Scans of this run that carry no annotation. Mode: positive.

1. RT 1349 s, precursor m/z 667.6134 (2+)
strong (>30%): 100.1120 105.0698 382.3869 383.3920 384.3263 384.4016 386.3414 649.6511
medium (5-30%): 101.1152 117.0697 117.1384 122.0964 131.0853 145.1013 355.2995 366.3651 367.3737 381.3843 385.4071 403.3675
weak (<5%): 81.0699 83.0857 86.6631 89.0678 101.1095 118.1414 129.1614 153.0275 159.1167 215.1158 217.5990 365.3601 367.2999 469.1563 649.5535

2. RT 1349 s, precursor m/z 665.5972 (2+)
strong (>30%): 100.1120 381.3835 383.3991 647.6439
medium (5-30%): 117.1384 364.3568 366.3720 384.3266
weak (<5%): 55.0544 59.0493 83.0855 85.1011 95.0854 105.0699 126.2504 131.0852 239.5877 267.2676 294.2802 401.2213 498.6444 543.1807

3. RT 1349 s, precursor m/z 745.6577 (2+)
strong (>30%): 105.0698 384.3260 385.3287 386.3410 387.3449 401.3530
medium (5-30%): 59.0495 60.0556 60.0809 106.0734 117.0696 122.0962 131.0854 145.1006 355.2987 400.3460 402.3557 403.3651 404.3698 665.5966 668.6175
weak (<5%): 59.0603 79.5677 81.6533 123.8689 155.6674 201.1658 310.3348 383.3107 389.9890

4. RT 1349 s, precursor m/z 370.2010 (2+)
strong (>30%): 370.2007
medium (5-30%): 84.0808 325.3308 328.1537
weak (<5%): 50.4572 56.0498 58.4193 64.6388 65.0565 70.0648 80.0791 84.6956 86.0599 107.0486 110.0968 114.0914 118.5975 119.0488 127.9296 133.0647 145.0638 147.7951 163.0750 198.1853 199.1879 215.3025 222.1105 352.1896

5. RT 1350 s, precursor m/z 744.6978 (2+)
strong (>30%): 105.0697 384.3255 386.3411 401.3528
medium (5-30%): 59.0606 60.0557 60.0810 117.0698 122.0963 131.0858 355.2979 382.3091 399.3363 400.3571 403.3666 417.3477 663.5812 667.6105
weak (<5%): 67.0542 69.9834 83.0854 88.5007 91.5928 95.0853 111.1167 133.7528 145.1007 187.1481 241.6849 241.7088 367.2978 384.2759 387.3437 400.3122

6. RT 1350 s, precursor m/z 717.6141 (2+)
strong (>30%): 105.0698 384.3253 386.3409 387.3446 401.3528
medium (5-30%): 95.0853 117.0698 122.0963 131.0855 143.0860 145.1013 187.1484 215.1792 355.2997 356.3040 372.3265 382.3093 385.3292 399.3363 400.3194 402.3553 403.3687 404.3698 417.3463 663.5797 668.6123 681.5929
weak (<5%): 81.0698 106.0732 120.0806 155.0867 159.1173 173.8710 359.3121 400.7340 484.7055

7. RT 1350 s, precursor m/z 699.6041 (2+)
strong (>30%): 105.0698 382.3110 384.3255 401.3510
medium (5-30%): 97.1013 100.1125 117.0698 122.0965 131.0854 143.0855 145.1014 155.0858 173.1328 174.8958 185.1332 187.1478 355.2988 367.2995 399.3347 400.3575 417.3458 663.5829
weak (<5%): 56.3852 59.9772 66.9130 71.0854 95.0854 105.0004 136.3608 303.3965 331.0050

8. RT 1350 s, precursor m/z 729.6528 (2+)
strong (>30%): 105.0698 131.0853 384.3256 386.3414 401.3523 412.3568
medium (5-30%): 91.9907 117.0699 122.0963 145.1012 159.1163 187.1480 355.2984 367.3011 383.3286 385.3288 387.3455 402.3553 403.3668 429.3840 693.6205 696.2347
weak (<5%): 51.8168 52.1894 56.1453 81.0698 106.0732 216.6912 564.0408

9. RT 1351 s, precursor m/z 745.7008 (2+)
strong (>30%): 105.0696 384.3252 385.3286 386.3407 387.3443 401.3529
medium (5-30%): 60.0809 106.0733 117.0697 122.0961 131.0856 145.1012 355.2989 402.3558 403.3664 404.3704 665.5927
weak (<5%): 59.1558 68.0680 75.0855 83.0853 134.0415 150.9867 173.1323 187.1470 200.1243 242.2534 242.7703 367.2988 382.3123 383.3119 447.5526 605.3771 664.5883 731.4155 760.2661

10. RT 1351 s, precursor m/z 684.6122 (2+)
strong (>30%): 100.1119 105.0698 382.3867 383.3896 384.3251 385.3288 402.3553 648.6402
medium (5-30%): 101.1151 106.0732 117.0699 117.0771 117.1385 122.0960 131.0856 132.0889 143.0857 145.1009 286.6734 355.2982 356.3021 365.3593 366.3631 381.3822 384.3917 386.3405 401.3529 483.2723 646.6335
weak (<5%): 71.8390 81.0697 115.6060 174.1348 211.1440 272.5493 387.3432

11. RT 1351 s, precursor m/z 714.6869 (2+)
strong (>30%): 105.0698 386.3412
medium (5-30%): 122.0962 384.3252 385.3282 403.3674 414.3712 415.3762
weak (<5%): 58.0652 60.5476 69.7373 78.1036 88.9494 106.0730 111.1677 117.0698 131.0854 137.1676 145.1013 145.4208 152.7711 165.8279 294.2762 322.3055 355.3025 355.6586 358.3085 367.2974 387.3438 393.2660 401.3524 402.3543 431.3990 432.4037 675.4663 691.4053

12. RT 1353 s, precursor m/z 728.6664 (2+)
strong (>30%): 105.0698 384.3252 401.3523
medium (5-30%): 117.0697 131.0855 145.1011 355.2979 386.3418 550.1431 665.5923
weak (<5%): 69.5191 79.6882 100.1117 117.0011 122.0960 174.2391 339.4660 367.2985 403.3649 411.4602

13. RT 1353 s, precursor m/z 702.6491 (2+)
strong (>30%): 105.0697 384.3255 385.3286 401.3522 402.3553
medium (5-30%): 106.0729 117.0697 131.0855 132.0889 145.1013 355.2986 356.3018 358.3099 368.3011 666.5997
weak (<5%): 81.0697 91.0544 91.9909 95.0856 109.1009 118.0731 122.0966 143.0853 146.1045 159.1168 171.1162 173.1328 187.1480 201.1635 215.1796 286.2172 367.2992 375.3362 386.3397 401.3018 639.5795

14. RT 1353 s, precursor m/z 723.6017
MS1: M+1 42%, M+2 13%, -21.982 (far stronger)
strong (>30%): 723.5995
weak (<5%): 59.0493 59.0604 88.9433 495.2685

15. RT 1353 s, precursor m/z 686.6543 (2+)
strong (>30%): 105.0698 384.3259 385.3288 386.3411 387.3445
medium (5-30%): 106.0730 117.0698 122.0962 131.0854 145.1010 355.2987 356.3026 401.3520 402.3548 403.3681 404.3719
weak (<5%): 69.0699 81.0699 83.0855 91.0541 95.0855 109.1011 118.0731 123.0999 132.0890 143.0850 157.1011 159.1167 173.1332 187.1479 201.1633 358.3096 367.2989 368.3003 385.2777 668.6131

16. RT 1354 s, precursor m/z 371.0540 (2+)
strong (>30%): 116.9678 195.0359
medium (5-30%): 101.0595 111.0438 129.0546 147.0650 184.8566 268.9488 310.9977
weak (<5%): 55.0545 57.0700 60.7995 65.6092 69.0695 71.0854 72.1712 73.0467 82.7779 84.0806 91.0573 103.2560 107.0494 111.4214 118.9834 134.9787 152.9888 159.0144 174.6582 192.8977 250.2281 325.3279 329.0065

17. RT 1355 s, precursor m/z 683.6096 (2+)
strong (>30%): 100.1120 381.3834 382.3866 383.3893 384.3256 401.3520 647.6351
medium (5-30%): 101.1153 105.0698 117.0700 117.1385 131.0856 145.1010 355.2994 364.3570 365.3607 366.3642 367.2982
weak (<5%): 81.0698 83.0855 91.9978 95.0852 109.1010 118.1426 122.0966 143.0856 159.1164 173.1330 187.1488 199.1486 201.1634 215.1780 229.1953 300.2295 386.3394 695.3911

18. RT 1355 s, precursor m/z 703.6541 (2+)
strong (>30%): 105.0697 384.3251 385.3288 386.3320 402.3556
medium (5-30%): 106.0731 117.0697 118.0732 122.0964 131.0855 132.0889 145.1010 355.2987 356.3027 357.3060 358.3098 359.3123 368.3025 401.3523 403.3581 667.6042
weak (<5%): 95.0854 97.1010 109.1007 120.0808 143.0855 146.1051 173.1322 174.1352 188.1513 202.1679 369.3039 375.3346 376.3378 384.2761 640.5818

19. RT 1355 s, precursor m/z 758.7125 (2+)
strong (>30%): 74.0964 105.0697 384.3265 401.3513 414.3719
medium (5-30%): 58.0653 59.0494 67.3220 81.0699 85.9704 119.6647 122.0961 131.0856 145.1007 355.2973 379.3782 386.3400 403.3658 431.4005 455.9771 695.6443 696.1458
weak (<5%): 53.5640 53.9314 60.2499 63.1197 65.8708 106.7140 138.8064 233.9108

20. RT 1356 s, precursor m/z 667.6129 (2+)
strong (>30%): 100.1120 105.0698 382.3852 383.3937 384.3262 384.4027 386.3411 649.6523
medium (5-30%): 83.0855 101.1152 117.0696 117.1386 118.1415 122.0962 131.0855 145.1013 355.2994 365.3596 366.3658 367.3733 381.3843 385.4050 403.3687
weak (<5%): 56.1475 81.0697 91.0540 97.1014 101.1095 166.7003 214.6598 244.0576 272.6519 292.3775 368.3768 401.3517 424.1755

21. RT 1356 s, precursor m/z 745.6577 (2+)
strong (>30%): 105.0698 384.3256 385.3277 386.3400 387.3450 401.3542
medium (5-30%): 60.0559 60.0809 106.0733 117.0698 122.0965 131.0853 145.1010 355.3000 402.3561 403.3665 404.3688 665.5952 668.6126
weak (<5%): 54.7637 59.0494 59.0605 69.0450 74.8815 81.0697 103.1919 103.2984 132.0884 143.0851 152.3061 159.2483 187.1490 214.5852 382.3095 383.3089 542.8521

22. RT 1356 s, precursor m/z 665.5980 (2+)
strong (>30%): 100.1120 381.3835 383.3992 647.6443
medium (5-30%): 117.1386 364.3570 366.3726
weak (<5%): 55.0544 57.6946 81.0698 83.0854 95.0854 97.1010 105.0695 115.6954 117.0699 129.4793 181.4647 183.5902 227.7319 306.8791 384.3251

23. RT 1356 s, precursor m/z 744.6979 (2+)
strong (>30%): 105.0697 384.3256 386.3411 401.3515
medium (5-30%): 59.0605 60.0558 60.0809 117.0698 122.0963 131.0852 145.1010 355.2958 382.3109 399.3359 403.3674 417.3460 667.6131
weak (<5%): 75.3690 78.7039 79.9079 81.0698 84.0994 91.9914 113.2789 116.4704 143.8320 159.1168 173.1328 201.1628 320.1751 367.3005 387.3434 400.3575 663.5780 681.5969 764.1573

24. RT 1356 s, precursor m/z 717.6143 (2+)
strong (>30%): 105.0698 384.3254 385.3294 387.3446 401.3514
medium (5-30%): 106.0735 117.0697 120.0809 122.0965 131.0856 143.0849 145.1011 157.1014 171.1166 355.2982 358.3077 367.2976 372.3254 382.3120 386.3406 399.3375 400.3194 402.3540 404.3695 417.3471 663.5812 668.6129 681.5906
weak (<5%): 60.0808 89.0655 91.9917 95.0858 139.1265 159.1172 301.9142 403.3693

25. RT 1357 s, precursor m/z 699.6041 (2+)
strong (>30%): 105.0698 382.3092 384.3255 401.3532
medium (5-30%): 74.2539 94.7375 95.0854 105.0006 109.1007 117.0697 122.0964 129.0699 131.0854 140.2505 145.1014 171.1170 219.2082 227.1826 355.2986 356.0787 386.3411 399.3357 400.3148 400.3573 417.3458 596.9597 663.5777
weak (<5%): 53.2471 55.1555 60.4434 65.5366 68.2902

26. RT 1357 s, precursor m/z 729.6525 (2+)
strong (>30%): 105.0697 384.3253 385.3291 386.3422 401.3527 412.3563
medium (5-30%): 106.0734 117.0697 122.0961 131.0856 145.1012 173.1328 201.1635 355.2989 367.2997 383.3305 387.3436 402.3558 403.3651 429.3854 693.6217
weak (<5%): 67.6636 70.4598 82.5467 85.8474 97.3684 118.1823 159.1161 173.8324 217.2064 272.5546 285.2220 355.0948 356.3001 447.4095 462.3926

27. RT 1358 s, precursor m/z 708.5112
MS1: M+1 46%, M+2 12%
strong (>30%): 439.2015 495.2652 551.3289 607.3859
medium (5-30%): 57.0702 72.0928 130.9606 142.0237 329.3734 383.1397 623.0994 663.4472

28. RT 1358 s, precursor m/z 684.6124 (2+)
strong (>30%): 105.0699 382.3865 383.3911 384.3253 385.3285 402.3546 648.6378
medium (5-30%): 95.0855 100.1121 101.1155 117.0694 122.0962 131.0855 132.0888 145.1009 355.2998 356.3019 365.3610 366.3652 381.3833 384.3918 386.3412 387.3402 401.3518
weak (<5%): 67.9521 81.4289 83.0852 83.6376 106.0722 117.1382 118.0494 118.1429 173.8610 341.4045 368.3012 646.6212

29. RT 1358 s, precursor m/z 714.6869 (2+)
strong (>30%): 105.0697 386.3411
medium (5-30%): 122.0967 384.3262 385.3308 403.3683 414.3724 415.3761
weak (<5%): 58.0654 65.2215 66.4095 76.0341 76.2902 77.5830 91.2474 91.9908 95.0359 96.4267 97.1009 103.0446 106.0734 113.0812 117.0698 131.0849 145.1015 156.8124 190.1224 275.5208 315.7404 357.5848 358.3073 401.3521 402.3557 432.4001 554.1781 699.1638

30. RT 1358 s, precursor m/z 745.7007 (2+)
strong (>30%): 105.0697 384.3253 385.3282 386.3413 387.3445 401.3528
medium (5-30%): 60.0809 95.0852 106.0730 117.0697 122.0963 131.0854 201.1625 355.2973 356.3031 367.2998 402.3558 403.3664 404.3707 664.5836 665.5974 668.6194
weak (<5%): 59.0604 60.0557 62.8187 77.5042 97.6751 143.0858 178.7399 258.1014 335.7198 382.3106 421.4962 439.8529 583.9019 776.7118

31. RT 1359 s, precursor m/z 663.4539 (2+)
strong (>30%): 100.1119 381.3824 439.2032 495.2654 551.3250
medium (5-30%): 57.0700 117.1385 364.3592 383.1385 607.3868 645.6276
weak (<5%): 50.8122 55.0547 76.1338 80.4745 86.5601 90.8402 92.6850 124.5353 143.6360 190.8155 222.4825 445.5991 474.0097 483.4266

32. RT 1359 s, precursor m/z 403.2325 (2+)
strong (>30%): 129.0181 157.0130 185.0806
medium (5-30%): 57.0701 61.0284 139.0025 259.1527
weak (<5%): 55.7946 56.7108 58.0940 58.2765 60.4797 63.0654 77.1310 95.3439 96.9496 101.9865 111.0079 165.4226 217.0338 242.6481 417.0877

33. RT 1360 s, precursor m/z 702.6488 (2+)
strong (>30%): 105.0698 384.3256 385.3287 401.3521 402.3557
medium (5-30%): 106.0730 117.0697 122.0960 131.0855 132.0885 145.1011 355.2986 356.3020 358.3100 368.3027 666.5996
weak (<5%): 81.0696 91.0544 95.0854 109.1009 118.0732 143.0854 146.1042 155.0855 157.1013 159.1166 171.1169 173.1321 183.1163 187.1479 201.1635 215.1788 284.2099 353.2822 367.2984 375.3367

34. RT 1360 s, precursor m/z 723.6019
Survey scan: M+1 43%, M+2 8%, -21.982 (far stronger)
strong (>30%): 723.6005
weak (<5%): 56.0488 59.0493 59.0608 140.8528 144.0647 174.1027 295.8872 647.6375 675.3356 698.8969

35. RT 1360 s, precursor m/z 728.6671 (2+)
strong (>30%): 105.0697 384.3257 401.3517
medium (5-30%): 117.0698 131.0854 145.1010 355.2984 367.3004 386.3412 403.3680 665.5930
weak (<5%): 58.0650 58.2637 58.9100 60.4634 114.2476 122.0960 135.5222 159.1165 231.9019 236.8342 425.8155 647.6349 697.6718

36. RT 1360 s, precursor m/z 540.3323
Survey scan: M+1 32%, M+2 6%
strong (>30%): 73.0675 89.0756 101.0599 351.2424 370.1526 443.1130 467.3741 474.3436 484.5364

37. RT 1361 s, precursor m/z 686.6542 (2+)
strong (>30%): 105.0697 384.3257 385.3288 386.3412 387.3445
medium (5-30%): 106.0731 117.0697 122.0963 131.0853 145.1012 355.2989 356.3018 358.3100 401.3528 402.3560 403.3665 404.3703
weak (<5%): 67.0545 81.0697 91.0539 95.0852 97.1012 109.1011 118.0732 132.0888 143.0854 146.1049 159.1164 173.1328 187.1470 201.1635 325.9129 368.3019 386.2678 668.6133 675.1388

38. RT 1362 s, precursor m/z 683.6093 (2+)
strong (>30%): 100.1120 381.3834 382.3865 383.3897 384.3255 647.6349
medium (5-30%): 101.1154 105.0699 117.0697 117.1387 131.0855 145.1010 173.1320 355.2976 364.3565 365.3600 366.3625 401.3529
weak (<5%): 69.0699 81.0697 83.0854 91.0541 91.9914 95.0853 109.1012 118.1419 122.0963 159.1165 187.1481 197.1329 201.1631 215.1789 367.2997 386.3399 645.6282 665.5944

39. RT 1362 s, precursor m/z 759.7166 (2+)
strong (>30%): 59.0606 74.0964 105.0696
medium (5-30%): 57.0337 58.0652 75.1000 92.1683 97.0765 120.0812 131.0854 356.2990 384.3250 385.3302 386.3395 401.3511 402.3560 414.3723 415.3765 432.4018 498.4244 607.8870 703.1945
weak (<5%): 56.1891 70.5995 88.6340 97.7887

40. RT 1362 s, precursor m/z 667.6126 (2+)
strong (>30%): 100.1120 105.0697 382.3862 383.3919 384.3257 384.4015 386.3409 649.6522
medium (5-30%): 101.1152 117.0697 117.1386 122.0964 131.0859 145.1006 355.3016 365.3588 366.3666 367.2976 367.3736 368.3810 381.3833 385.4038 403.3684
weak (<5%): 59.0492 59.9735 81.0700 83.0852 95.0853 109.1013 120.1854 233.2679 323.6022 343.3668 364.3578 401.3529 671.1082

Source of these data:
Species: Homo sapiens
MS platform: Thermo Q Exactive Orbitrap
Time: 24 hours
Material: lung cancer cells
Genotype: wild type
Strain: A549
Method: reversed phase C30, positive mode
Sample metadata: sample source: A549 cell line
Study: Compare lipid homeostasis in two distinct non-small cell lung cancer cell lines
